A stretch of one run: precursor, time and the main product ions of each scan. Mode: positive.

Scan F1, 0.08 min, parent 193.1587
193.162 (58), 175.151 (28), 163.040 (6), 149.134 (8), 149.062 (7), 147.119 (7), 135.118 (6), 133.101 (34), 133.066 (8), 123.081 (10), 121.102 (21), 119.087 (45), 117.071 (7), 116.092 (6), 111.081 (8), 109.101 (39), 109.065 (79), 107.087 (10), 105.071 (31), 97.102 (7), 96.089 (6), 95.085 (85), 95.050 (25), 93.070 (57), 91.054 (53), 85.102 (6), 83.086 (10), 83.050 (23), 81.070 (100), 81.034 (23), 79.054 (51), 69.071 (28), 67.054 (90), 57.071 (22), 57.034 (14), 55.055 (36)

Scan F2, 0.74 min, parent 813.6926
185.077 (12), 184.073 (100), 125.000 (5), 86.096 (11)

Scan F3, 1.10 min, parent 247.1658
230.142 (17), 224.959 (23), 224.930 (8), 206.951 (12), 201.945 (14), 184.972 (4), 125.091 (5), 124.087 (100)

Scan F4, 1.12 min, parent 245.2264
245.230 (12), 204.928 (20), 194.985 (11), 176.972 (22), 146.963 (4), 128.952 (4), 124.087 (100)

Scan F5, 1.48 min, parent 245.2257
245.229 (5), 222.940 (9), 221.909 (5), 204.928 (21), 176.974 (10), 124.087 (100)

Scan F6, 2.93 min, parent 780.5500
184.073 (100), 146.982 (34), 86.097 (22)

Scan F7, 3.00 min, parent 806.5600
184.073 (100), 146.982 (20), 125.001 (4), 86.096 (18)

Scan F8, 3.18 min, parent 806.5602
184.073 (100), 146.982 (19), 86.096 (18)

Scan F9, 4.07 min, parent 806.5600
184.073 (100), 146.982 (20), 86.096 (23)

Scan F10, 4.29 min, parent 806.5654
184.073 (100), 146.982 (28), 125.001 (4), 86.096 (27)

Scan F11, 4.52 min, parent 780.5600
184.073 (100), 146.982 (30), 86.096 (25), 67.055 (4)

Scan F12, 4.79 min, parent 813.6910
185.077 (11), 184.073 (100), 125.000 (5), 86.096 (10)

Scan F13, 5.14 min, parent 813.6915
186.078 (5), 185.077 (13), 184.073 (100), 125.000 (5), 86.096 (11)

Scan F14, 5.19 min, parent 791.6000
186.078 (11), 185.077 (21), 184.073 (100), 146.982 (5), 125.000 (5), 86.096 (16)

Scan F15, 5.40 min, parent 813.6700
186.078 (5), 185.077 (14), 184.073 (100), 125.000 (5), 86.096 (12)

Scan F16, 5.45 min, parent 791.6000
186.078 (10), 185.077 (21), 184.073 (100), 146.982 (4), 125.000 (6), 86.096 (14)

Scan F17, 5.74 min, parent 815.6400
185.077 (12), 184.073 (100), 125.000 (4), 86.096 (10)

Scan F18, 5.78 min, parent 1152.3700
185.079 (7), 184.073 (100), 146.982 (22), 125.001 (5), 86.096 (20)

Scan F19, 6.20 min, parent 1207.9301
887.724 (7), 771.236 (7), 745.801 (7), 184.073 (100), 146.982 (49), 135.118 (5), 86.097 (28), 57.021 (4)

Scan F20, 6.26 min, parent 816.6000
186.078 (5), 185.077 (13), 184.073 (100), 146.982 (10), 125.000 (4), 86.096 (15)

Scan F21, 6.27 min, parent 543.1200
543.120 (100), 303.063 (5), 302.063 (6), 272.973 (4), 218.014 (5), 184.073 (30)

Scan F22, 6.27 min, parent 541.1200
541.121 (100), 507.115 (2), 447.358 (2), 421.035 (2), 420.034 (2), 419.037 (5), 375.387 (2), 363.030 (3), 362.030 (2), 361.032 (2), 360.034 (2), 348.979 (2), 347.977 (2), 304.058 (4), 303.056 (24), 302.059 (25), 301.059 (41), 300.067 (14), 299.066 (10), 283.049 (2), 241.096 (2), 234.850 (2), 169.055 (16), 168.059 (7), 167.056 (14), 151.043 (2), 149.047 (3), 93.055 (3), 91.057 (15), 73.047 (4)

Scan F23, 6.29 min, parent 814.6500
185.077 (10), 184.073 (100), 125.000 (5), 86.096 (11)

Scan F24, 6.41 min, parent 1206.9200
284.860 (7), 235.081 (7), 227.929 (7), 185.080 (7), 184.073 (100), 152.987 (6), 146.982 (67), 86.097 (53)

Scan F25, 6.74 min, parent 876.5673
185.079 (5), 184.073 (100), 146.982 (23), 125.001 (5), 86.096 (19)

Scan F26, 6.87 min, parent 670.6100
670.608 (100), 258.808 (6), 184.076 (7), 87.045 (9), 56.026 (5), 52.920 (5)

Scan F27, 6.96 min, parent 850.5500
185.077 (5), 184.073 (100), 146.982 (13), 125.000 (5), 86.096 (14)

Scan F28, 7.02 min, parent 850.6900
185.077 (5), 184.073 (100), 146.982 (10), 125.000 (5), 86.096 (13)

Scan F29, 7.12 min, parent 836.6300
185.077 (5), 184.073 (100), 146.982 (17), 86.096 (22)

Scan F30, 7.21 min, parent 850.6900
185.077 (5), 184.073 (100), 146.982 (12), 125.000 (4), 86.096 (14)

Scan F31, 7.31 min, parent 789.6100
186.078 (8), 185.077 (19), 184.073 (100), 125.000 (5), 86.096 (11)

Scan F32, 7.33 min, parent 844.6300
184.073 (100), 146.982 (24), 86.096 (27)

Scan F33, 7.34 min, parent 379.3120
264.268 (14), 262.252 (14), 237.244 (5), 236.237 (25), 185.079 (5), 184.073 (100), 125.000 (8), 86.096 (15), 82.066 (4), 57.071 (5)

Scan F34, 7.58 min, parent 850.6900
185.077 (6), 184.073 (100), 146.982 (11), 86.096 (17)

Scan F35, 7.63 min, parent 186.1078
144.982 (11), 134.962 (5), 123.964 (17), 121.966 (39), 119.975 (15), 118.967 (6), 116.952 (5), 102.064 (4), 101.060 (100), 88.047 (5), 88.021 (4), 87.044 (88)

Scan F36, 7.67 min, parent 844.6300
185.077 (5), 184.073 (100), 146.982 (16), 86.096 (17)

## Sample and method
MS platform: Q Exactive
Preparation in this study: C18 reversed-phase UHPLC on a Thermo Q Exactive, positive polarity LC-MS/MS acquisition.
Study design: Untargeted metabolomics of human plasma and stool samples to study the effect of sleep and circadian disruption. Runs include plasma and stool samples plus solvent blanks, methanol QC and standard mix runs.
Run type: pooled QC
Method: C18 RP-UHPLC, positive mode, Q Exactive
Project: ONR HumanStudy
